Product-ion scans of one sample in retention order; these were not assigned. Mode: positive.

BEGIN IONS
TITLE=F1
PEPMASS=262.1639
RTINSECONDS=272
245.0487 999
227.1375 728
244.1263 564
234.1631 345
217.2620 267
113.0625 164
233.2272 129
127.1102 109
185.1863 96
228.0375 93
243.2903 92
203.1410 84
202.1149 82
171.1104 69
209.1967 64
149.1631 64
215.1451 59
230.1112 55
150.1323 54
220.1038 50
111.1266 49
205.1110 48
137.1769 47
218.9919 43
199.0977 40
204.1074 40
END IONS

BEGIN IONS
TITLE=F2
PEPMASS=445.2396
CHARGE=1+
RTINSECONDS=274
429.0938 999
371.2072 830
195.0914 581
253.1315 559
313.1641 425
311.1824 303
181.1310 217
385.2993 127
239.1733 120
237.1360 104
137.0246 97
255.2023 92
427.3945 83
183.0300 72
197.1234 63
297.2339 59
295.2195 51
341.1800 47
327.2623 45
123.0662 42
END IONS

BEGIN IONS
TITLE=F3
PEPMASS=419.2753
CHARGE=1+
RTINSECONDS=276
345.2357 999
401.2507 948
275.1891 608
293.2167 579
287.0426 545
213.1172 541
271.0742 532
255.0921 489
389.2529 458
387.2261 419
315.2273 410
127.0615 385
327.1653 341
402.3782 333
211.0761 302
269.0902 300
197.0361 295
227.1558 294
374.3163 279
359.2917 262
331.2272 254
329.1627 230
313.1666 220
361.2140 185
309.2469 167
253.1605 156
85.0574 155
383.2530 127
384.2847 117
195.1235 116
209.1741 107
123.0666 107
181.1193 107
149.0223 104
137.1516 103
311.2419 100
END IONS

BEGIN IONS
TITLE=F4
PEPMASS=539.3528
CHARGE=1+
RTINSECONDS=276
418.0352 999
301.0587 957
300.0620 926
123.0805 827
181.1222 781
302.0594 778
149.0450 765
283.0484 576
282.0519 564
299.0615 562
215.1278 486
284.0474 444
417.0345 408
281.0517 380
151.0419 332
97.0650 315
157.0864 275
346.9737 270
99.0442 249
150.0435 247
347.9753 215
137.0962 194
115.0753 191
167.0551 191
345.9780 181
362.0265 166
168.0539 155
416.0394 125
223.0657 118
221.0851 115
479.2614 108
360.0287 101
101.0597 99
169.0516 99
224.0636 94
361.0246 93
END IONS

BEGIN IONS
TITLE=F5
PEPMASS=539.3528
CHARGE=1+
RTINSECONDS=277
522.2410 999
463.3236 753
215.0682 483
445.3358 456
506.1894 368
481.2971 318
521.4542 304
181.1033 185
123.1298 130
409.3463 115
411.3891 95
427.1283 86
157.1261 75
284.2101 72
283.0692 67
507.2703 59
282.1672 53
429.3837 49
479.4057 48
462.4129 44
281.0960 44
END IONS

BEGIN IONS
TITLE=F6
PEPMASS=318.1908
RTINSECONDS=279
301.1469 999
156.9769 309
300.2135 208
283.1610 198
99.0670 138
102.0331 126
243.1349 82
97.0535 79
169.0958 72
115.1236 68
255.0685 66
203.1496 63
183.1576 60
242.2305 58
155.1066 58
123.1522 55
109.0514 55
101.1200 54
153.1789 47
286.2328 44
112.9624 43
END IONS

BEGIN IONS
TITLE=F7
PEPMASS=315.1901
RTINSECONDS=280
163.0728 999
239.1254 430
177.0885 143
207.0990 128
209.1146 91
END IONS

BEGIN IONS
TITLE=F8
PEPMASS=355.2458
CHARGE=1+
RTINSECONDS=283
241.2254 999
285.1596 840
195.1313 503
337.2277 128
277.2055 126
323.2002 104
165.1052 65
309.3147 61
267.1426 44
209.1444 43
END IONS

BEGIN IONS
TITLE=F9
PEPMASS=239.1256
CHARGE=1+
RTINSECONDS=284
163.0902 999
221.1504 287
209.0935 225
203.1233 55
179.1531 55
END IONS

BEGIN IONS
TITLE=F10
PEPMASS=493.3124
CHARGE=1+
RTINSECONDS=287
435.3112 999
475.3463 815
433.1902 193
399.3866 192
401.3125 190
461.2600 168
287.1247 148
476.4284 128
419.3112 125
271.2004 125
417.3286 124
457.4756 124
361.1701 111
429.4175 105
345.3285 103
477.1696 92
349.8910 92
449.1258 84
241.0536 83
484.7016 83
211.1380 82
123.1026 79
325.1873 77
445.2519 75
157.0665 75
459.2666 69
327.2488 68
403.1775 66
301.2198 65
255.1175 62
482.0541 62
275.0921 62
281.1393 61
365.2628 59
405.3414 58
418.2200 57
END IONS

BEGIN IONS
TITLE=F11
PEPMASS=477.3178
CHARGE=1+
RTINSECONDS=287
123.0416 999
255.1202 978
137.0572 687
195.0986 664
295.1874 654
181.0835 607
197.0780 547
271.1119 394
151.0724 376
102.1278 362
269.1355 317
265.1777 289
271.1521 285
197.1145 285
329.1581 276
183.0628 272
253.1404 272
211.0938 228
139.0732 225
313.1608 219
285.1675 145
239.1239 142
165.0861 139
213.1091 128
123.0801 121
233.1514 115
345.1896 108
269.1689 99
179.0672 97
387.2050 87
345.1321 85
255.1568 85
211.1299 84
138.0644 81
179.1047 77
237.1118 75
END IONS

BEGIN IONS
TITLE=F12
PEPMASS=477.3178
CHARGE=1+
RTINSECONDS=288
460.3639 999
403.2539 995
459.3907 878
271.0917 723
445.2870 599
345.2522 527
329.1653 502
295.2356 469
255.1326 433
285.1937 409
401.2389 369
383.3675 334
443.3203 320
269.1739 282
468.8001 270
197.1594 270
419.2830 249
211.1304 223
313.2867 204
417.2522 199
389.2228 198
367.2221 198
349.2486 189
385.3275 184
213.0822 168
195.1841 164
253.2166 151
327.2019 147
365.1884 139
343.2813 136
402.3868 122
442.3010 111
415.3807 106
229.2001 104
369.2022 104
209.1967 104
END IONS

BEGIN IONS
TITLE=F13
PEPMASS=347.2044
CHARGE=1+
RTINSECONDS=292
329.2529 999
315.2174 492
330.2851 380
289.2416 179
311.2573 106
243.1124 103
275.0027 95
228.1757 81
213.0329 75
301.2703 71
305.1961 70
179.1440 69
272.1564 66
273.2524 56
123.1397 53
237.2216 50
211.1210 50
208.8872 49
155.0725 48
219.2773 48
338.2690 47
201.1703 46
119.9289 45
271.1948 44
196.1313 44
143.1182 44
302.1666 43
303.2716 43
125.1289 42
235.1718 42
203.1559 40
END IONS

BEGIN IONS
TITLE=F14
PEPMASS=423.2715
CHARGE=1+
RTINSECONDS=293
347.2140 999
365.3412 528
405.2973 429
363.2892 164
215.0077 136
391.2998 108
406.2845 89
329.3319 86
349.3117 75
377.4532 65
326.2871 52
123.0671 47
387.2502 47
311.2981 46
291.2652 45
195.1842 41
END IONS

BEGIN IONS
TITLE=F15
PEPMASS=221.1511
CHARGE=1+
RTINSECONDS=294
203.1537 999
179.0933 278
161.1546 232
151.0200 207
171.0856 164
163.1814 162
175.0922 124
123.1407 96
193.1432 85
177.0900 82
165.1362 76
137.0423 53
125.0914 44
185.1473 43
END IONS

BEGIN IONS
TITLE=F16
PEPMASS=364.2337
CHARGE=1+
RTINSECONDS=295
347.1652 999
307.2157 451
305.1592 233
319.2739 167
333.1975 149
119.0061 139
329.2519 134
348.1831 121
123.0965 119
291.1844 111
178.9973 102
227.1493 101
289.1636 98
127.0606 86
295.1917 83
277.2512 81
293.1665 81
185.1098 79
330.1819 74
249.1451 67
301.1817 64
193.2172 61
265.2043 59
321.2417 58
169.0697 57
334.2168 56
308.1267 56
223.1275 51
139.1583 50
259.2152 48
165.0667 48
159.0908 47
111.1197 47
246.9795 45
303.1859 44
235.0854 43
END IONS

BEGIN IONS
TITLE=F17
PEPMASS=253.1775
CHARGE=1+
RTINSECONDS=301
183.0490 999
235.1182 769
221.0975 205
195.1023 96
151.0342 86
193.1327 63
217.1393 60
207.1124 47
END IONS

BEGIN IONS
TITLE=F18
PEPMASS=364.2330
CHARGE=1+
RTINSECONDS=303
346.1613 999
347.1305 578
329.2006 228
113.0460 186
248.1716 170
319.1711 168
123.0539 164
304.3784 155
247.0900 132
332.1439 117
301.2770 116
171.0507 115
290.2531 101
157.1127 99
292.2290 96
307.2142 85
305.2122 84
185.1329 83
323.2246 73
137.1208 73
97.1015 73
141.0615 72
266.1674 71
334.2023 69
111.1525 66
250.1765 63
348.1197 60
227.1656 59
328.3042 58
287.1733 58
306.2859 51
320.1328 49
315.2848 49
115.0714 49
318.2282 46
153.1603 46
END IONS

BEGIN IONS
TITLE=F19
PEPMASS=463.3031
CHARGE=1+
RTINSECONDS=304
446.1497 999
445.3573 350
431.2506 336
405.3349 180
387.3843 115
403.1748 107
376.3081 87
369.2164 84
389.2721 74
433.2013 70
427.4375 61
428.3631 56
454.7436 54
181.0455 49
257.3191 45
335.1945 45
329.3229 40
END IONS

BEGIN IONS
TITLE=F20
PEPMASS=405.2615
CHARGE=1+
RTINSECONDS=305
140.1435 999
123.0809 856
123.0414 576
197.0791 546
99.0447 514
139.0730 486
292.2008 424
113.0598 411
380.1714 375
107.0852 374
354.0636 364
291.3587 363
318.6635 353
246.0524 314
125.0323 311
145.1740 307
106.8668 305
END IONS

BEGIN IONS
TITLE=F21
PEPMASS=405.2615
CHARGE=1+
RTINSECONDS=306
387.1894 999
405.2579 463
388.2885 441
373.3155 272
347.3026 271
360.2008 164
292.2468 159
345.1591 159
370.1996 150
377.2427 130
361.2321 115
369.2815 110
293.2712 109
342.1968 109
346.2941 107
157.0818 98
331.3419 89
330.2997 86
343.1638 74
341.2781 73
329.2293 72
229.1269 71
313.2284 69
333.3488 68
359.3088 67
257.1494 67
273.1679 67
304.2339 66
305.2649 63
227.1301 63
311.3874 57
308.3786 57
137.1556 50
153.0988 49
375.3840 47
198.1886 47
END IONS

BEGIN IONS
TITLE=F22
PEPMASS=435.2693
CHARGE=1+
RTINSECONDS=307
98.9843 999
143.1178 719
221.1507 385
293.1833 277
233.1507 243
210.9500 172
209.1507 104
208.9532 80
151.0724 75
281.1831 74
155.1179 71
195.0990 69
183.0987 65
212.9460 59
139.0718 48
END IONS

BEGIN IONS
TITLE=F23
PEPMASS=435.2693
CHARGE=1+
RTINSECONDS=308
417.2946 999
322.9726 982
403.3196 716
281.2021 668
253.2435 338
293.2929 328
324.9872 319
265.2426 295
377.3962 282
418.2850 243
143.1078 221
320.9664 212
365.3311 157
399.3336 153
221.0983 150
209.2406 136
389.3230 122
303.1550 122
371.3856 118
361.2512 117
375.3032 117
215.1591 108
211.2387 93
213.1182 82
363.0583 76
347.3199 74
324.0360 73
400.4304 69
359.3339 68
169.0191 57
155.1614 56
337.2222 55
227.2480 52
267.2617 49
289.2949 48
232.8761 46
END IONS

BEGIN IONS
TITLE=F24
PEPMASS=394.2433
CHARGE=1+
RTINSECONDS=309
377.3655 999
376.2843 902
292.2279 125
123.0824 95
126.9801 94
359.3346 85
336.3295 82
331.3499 82
99.0964 79
111.0963 76
343.3005 73
167.0518 68
113.0387 66
362.3925 65
335.3235 64
137.1516 62
141.0542 55
333.2640 54
157.1096 53
348.3192 52
243.2129 52
346.3417 51
358.4120 50
294.2758 49
282.3030 47
262.1218 46
349.3238 45
365.1624 45
334.3567 45
97.1029 44
378.0396 43
289.2058 42
297.2791 42
115.1415 41
154.9745 41
107.0957 40
END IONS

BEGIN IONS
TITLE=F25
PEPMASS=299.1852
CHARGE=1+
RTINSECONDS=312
281.1960 999
253.2585 222
267.2736 187
263.2725 184
211.1408 125
239.2137 94
171.0612 89
241.2632 75
167.1879 75
169.1700 73
212.1747 49
198.2318 46
254.2067 42
END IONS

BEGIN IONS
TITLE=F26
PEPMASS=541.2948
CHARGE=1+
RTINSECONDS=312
163.0727 999
195.0988 872
239.1252 351
165.0883 130
207.0988 103
177.0884 90
151.0728 81
209.1144 75
241.1405 44
END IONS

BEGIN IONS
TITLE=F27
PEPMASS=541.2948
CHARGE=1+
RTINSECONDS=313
509.2891 999
315.1394 198
239.0847 122
271.1286 118
477.2974 51
END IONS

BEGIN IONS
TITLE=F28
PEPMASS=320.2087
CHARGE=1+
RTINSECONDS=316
303.1552 999
302.2503 382
285.1510 243
237.2169 124
185.1738 89
227.2292 87
246.1766 80
113.1113 70
245.1649 66
195.1656 62
127.0637 58
123.1448 52
END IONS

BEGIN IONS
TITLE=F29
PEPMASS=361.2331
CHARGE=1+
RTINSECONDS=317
343.2230 999
344.2500 514
329.2142 311
253.1881 222
325.3581 168
326.2522 160
285.1870 138
316.1921 133
303.2334 121
298.2190 101
301.1554 100
251.0602 93
229.1454 88
269.1433 88
317.2807 84
207.1926 74
319.2123 74
297.2199 71
252.1067 71
345.2263 69
211.9920 64
333.1467 63
195.1984 61
279.2125 60
255.1772 60
226.1172 59
315.2363 58
97.0553 58
327.2541 56
287.1421 55
302.3518 54
268.1245 53
247.1593 48
179.0639 48
314.2979 45
173.1662 43
END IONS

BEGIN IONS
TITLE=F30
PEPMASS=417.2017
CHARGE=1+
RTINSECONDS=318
399.2687 999
329.2186 938
400.2648 487
385.3160 357
357.3360 319
255.1751 302
343.2965 208
269.2862 200
285.2198 185
211.2337 181
359.2405 178
315.1254 174
398.4470 172
381.3830 168
197.1514 162
341.3096 155
358.2994 151
195.1496 137
271.1683 134
354.3184 134
371.3180 120
373.2639 117
225.2185 101
213.0907 100
325.3328 99
287.2136 96
267.2283 94
327.2446 93
382.2509 92
353.0494 88
263.2707 85
301.2322 84
383.3871 82
227.1901 81
139.0738 80
326.2618 79
END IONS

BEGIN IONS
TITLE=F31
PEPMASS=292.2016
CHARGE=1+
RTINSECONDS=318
292.2039 999
221.1476 538
274.1803 507
209.0919 344
275.0898 243
222.1405 214
260.1662 57
246.2141 47
232.1515 45
273.2363 44
256.1969 40
234.2087 39
131.0902 39
218.1319 37
125.0561 32
236.1422 31
147.1893 27
214.1458 26
233.2173 25
169.0301 25
219.2263 23
159.1333 23
215.1856 22
END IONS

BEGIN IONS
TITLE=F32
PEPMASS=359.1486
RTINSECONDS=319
251.1011 999
267.0760 518
341.1427 500
249.0811 383
126.9979 233
91.0682 177
144.9712 160
231.0499 85
219.0926 83
96.9981 83
201.1088 55
342.1078 50
270.2812 47
105.0381 44
END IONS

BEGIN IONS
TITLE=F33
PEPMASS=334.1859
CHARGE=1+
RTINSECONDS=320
316.2577 999
317.2344 746
171.1187 217
251.2255 199
113.1555 163
101.0896 152
149.1841 141
299.1944 141
115.0275 139
169.0879 127
167.0570 107
260.2419 102
99.0963 86
293.3017 76
123.0454 73
125.1513 69
157.1288 65
250.2551 63
141.1654 56
187.1209 54
292.3280 54
274.3260 53
111.1273 53
155.1355 48
127.0423 47
132.0600 47
246.2076 46
259.2623 45
302.2545 44
109.1141 43
137.1336 43
288.3392 43
257.2091 40
END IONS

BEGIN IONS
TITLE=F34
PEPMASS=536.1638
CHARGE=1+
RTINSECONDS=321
299.0619 999
281.0512 579
149.0449 519
415.0366 455
344.9765 214
359.0288 172
167.0555 155
221.0843 107
223.0636 93
341.0179 91
239.0951 70
326.9661 43
END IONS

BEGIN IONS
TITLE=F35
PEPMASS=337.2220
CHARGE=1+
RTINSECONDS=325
320.2114 999
292.2365 474
319.2185 385
305.1675 126
279.1328 71
277.2406 68
291.2807 47
193.1089 41
END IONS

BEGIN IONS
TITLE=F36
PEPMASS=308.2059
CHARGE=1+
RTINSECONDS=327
290.1751 999
164.1069 184
202.1584 159
101.0599 77
290.2099 77
122.0965 67
244.1697 57
123.0803 43
END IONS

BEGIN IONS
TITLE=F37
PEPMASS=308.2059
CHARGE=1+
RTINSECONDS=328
290.1758 999
291.2909 165
280.1734 58
156.1772 50
262.2023 43
248.1886 43
END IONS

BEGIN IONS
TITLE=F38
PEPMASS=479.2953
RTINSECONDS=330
461.3321 999
421.2865 532
447.2302 502
403.3571 324
462.3729 268
419.3625 239
385.4187 214
265.2105 168
432.4082 130
444.3637 128
405.2510 104
415.3507 104
253.2644 98
391.3684 98
434.3869 90
333.3062 89
367.3961 85
416.3639 84
349.3217 83
153.1319 79
433.4031 69
443.3366 69
435.3359 68
392.4388 67
369.3272 67
460.3572 66
305.1825 62
155.1404 61
309.2041 60
470.7234 59
339.3535 59
351.3459 58
404.3037 58
449.2983 52
221.1387 50
233.2091 50
END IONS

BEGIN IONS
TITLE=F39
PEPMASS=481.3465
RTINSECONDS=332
405.2252 999
423.3055 699
463.3170 289
421.2420 127
449.3090 101
369.2739 86
215.0908 70
464.3175 68
393.2199 57
407.3719 53
371.4027 52
387.3921 51
157.0254 50
END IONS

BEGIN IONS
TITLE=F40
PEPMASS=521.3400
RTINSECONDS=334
485.3819 999
503.3659 465
489.3507 443
463.3236 403
504.3942 332
339.2215 306
445.3129 255
427.2806 250
461.2687 194
197.0714 129
447.2846 121
215.1352 120
393.0718 117
295.3001 111
494.4005 103
458.3570 99
181.2012 95
480.9294 86
123.1240 83
486.2512 81
389.4023 70
462.3065 68
401.2631 67
457.2989 66
347.2704 63
349.3397 61
309.2296 57
391.4322 56
223.0770 54
434.4814 53
505.2265 52
433.2478 52
512.3654 49
409.3116 48
419.3333 47
444.3529 44
END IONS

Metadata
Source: Homo sapiens
Acquired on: LTQ Orbitrap Velos
Preparation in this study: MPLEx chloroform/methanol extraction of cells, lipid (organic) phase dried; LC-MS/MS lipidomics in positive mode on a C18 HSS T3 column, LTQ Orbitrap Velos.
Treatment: mock infection (control)
Method: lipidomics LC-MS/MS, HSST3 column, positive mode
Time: 12 h
Material: primary lung fibroblasts
Data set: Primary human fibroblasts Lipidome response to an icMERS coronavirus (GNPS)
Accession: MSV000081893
